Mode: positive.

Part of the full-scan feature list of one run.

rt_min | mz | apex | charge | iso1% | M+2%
0.94 | 1578.960 | 8.3e1 | - | - | -
0.94 | 484.105 | 8.2e1 | - | - | -
0.94 | 332.129 | 7.8e1 | - | - | -
0.94 | 432.164 | 7.4e1 | - | - | -
0.94 | 174.075 | 6.9e1 | - | - | -
0.94 | 868.251 | 6.0e1 | - | - | -
0.94 | 1227.358 | 5.3e1 | - | - | -
0.94 | 451.042 | 4.5e1 | - | - | -
0.94 | 1038.814 | 3.7e1 | - | - | -
0.94 | 106.046 | 3.3e1 | - | - | -
0.94 | 305.131 | 3.2e1 | - | - | -
0.94 | 184.069 | 3.1e1 | - | - | -
0.94 | 1551.356 | 2.8e1 | - | - | -
0.94 | 120.063 | 2.3e1 | - | - | -
0.95 | 738.136 | 7.9e1 | - | - | -
0.95 | 448.157 | 7.6e1 | - | - | -
0.95 | 279.040 | 6.7e1 | - | - | -
0.95 | 613.144 | 5.2e1 | - | - | -
0.95 | 381.536 | 4.6e1 | - | - | -
0.95 | 175.111 | 2.7e1 | - | - | -
0.96 | 229.151 | 8.4e1 | - | - | -
0.96 | 576.087 | 6.5e1 | - | - | -
0.96 | 1543.334 | 6.3e1 | - | - | -
0.96 | 739.144 | 6.3e1 | - | - | -
0.96 | 354.096 | 4.2e1 | - | - | -
0.96 | 133.057 | 3.3e1 | - | - | -
0.96 | 482.017 | 3.0e1 | - | - | -
0.96 | 1201.225 | 7.2e1 | - | - | -
0.96 | 261.041 | 6.5e1 | - | - | -
0.96 | 805.160 | 6.2e1 | - | - | -
0.96 | 1582.287 | 2.5e1 | - | - | -
0.97 | 806.152 | 3.4e1 | - | - | -
0.97 | 897.061 | 2.7e1 | - | - | -
0.97 | 241.148 | 1.9e1 | - | - | -
0.98 | 134.042 | 7.0e1 | - | - | -
0.98 | 384.304 | 1.6e1 | - | - | -
0.99 | 624.054 | 5.2e1 | - | - | -
0.99 | 607.082 | 3.7e1 | - | - | -
0.99 | 1545.309 | 2.8e1 | - | - | -
0.99 | 1241.157 | 2.6e1 | - | - | -
1.00 | 169.008 | 8.2e1 | - | - | -
1.00 | 243.991 | 7.4e1 | - | - | -
1.00 | 113.020 | 2.2e1 | - | - | -
1.01 | 569.109 | 5.6e1 | - | - | -
1.01 | 1201.212 | 4.8e1 | - | - | -
1.01 | 125.019 | 2.1e1 | - | - | -
1.01 | 141.015 | 2.0e1 | - | - | -
1.01 | 911.225 | 2.9e1 | - | - | -
1.02 | 247.042 | 6.8e1 | - | - | -
1.03 | 275.984 | 3.9e1 | - | - | -
1.03 | 776.101 | 3.6e1 | - | - | -
1.03 | 525.146 | 1.9e1 | - | - | -
1.03 | 105.109 | 1.5e1 | - | - | -
1.04 | 463.057 | 3.4e1 | - | - | -
1.05 | 837.124 | 5.2e1 | - | - | -
1.05 | 707.208 | 4.3e1 | - | - | -
1.05 | 739.135 | 3.7e1 | - | - | -
1.05 | 366.105 | 3.7e1 | - | - | -
1.05 | 775.140 | 1.9e1 | - | - | -
1.05 | 143.029 | 1.9e1 | - | - | -
1.05 | 875.068 | 1.7e1 | - | - | -
1.06 | 476.151 | 5.0e1 | - | - | -
1.06 | 739.149 | 4.2e1 | - | - | -
1.06 | 134.044 | 3.5e1 | - | - | -
1.06 | 335.053 | 2.6e1 | - | - | -
1.07 | 396.028 | 5.3e1 | - | - | -
1.07 | 495.006 | 3.4e1 | - | - | -
1.07 | 777.078 | 1.9e1 | - | - | -
1.08 | 397.037 | 2.5e1 | - | - | -
1.08 | 843.122 | 1.6e1 | - | - | -
1.09 | 451.035 | 1.8e1 | - | - | -
1.10 | 805.180 | 2.0e1 | - | - | -
1.12 | 490.179 | 3.1e1 | - | - | -
1.13 | 476.151 | 2.7e1 | - | - | -
1.13 | 306.003 | 2.2e1 | - | - | -
1.13 | 367.993 | 1.6e1 | - | - | -
1.13 | 333.962 | 1.6e1 | - | - | -
1.15 | 396.033 | 3.8e1 | - | - | -
1.15 | 157.010 | 3.3e1 | - | - | -
1.15 | 321.957 | 2.1e1 | - | - | -
1.16 | 859.098 | 2.2e1 | - | - | -
1.18 | 495.009 | 2.6e1 | - | - | -
1.18 | 139.034 | 3.3e1 | - | - | -
1.19 | 396.024 | 5.5e1 | - | - | -
1.19 | 169.007 | 2.1e1 | - | - | -
1.19 | 544.117 | 2.0e1 | - | - | -
1.20 | 543.121 | 7.4e1 | - | - | -
1.21 | 102.054 | 1.5e1 | - | - | -
1.22 | 365.098 | 7.0e1 | - | - | -
1.22 | 362.994 | 4.3e1 | - | - | -
1.23 | 145.044 | 2.3e1 | - | - | -
1.24 | 134.042 | 2.7e1 | - | - | -
1.25 | 113.963 | 1.6e1 | - | - | -
1.26 | 148.058 | 6.4e1 | - | - | -
1.27 | 396.028 | 5.0e1 | 1 | 42 | -
1.27 | 141.957 | 2.4e1 | - | - | -
1.28 | 158.960 | 1.7e1 | - | - | -
1.29 | 242.989 | 2.3e1 | - | - | -
1.29 | 174.073 | 3.2e1 | - | - | -
1.29 | 264.019 | 1.7e1 | - | - | -
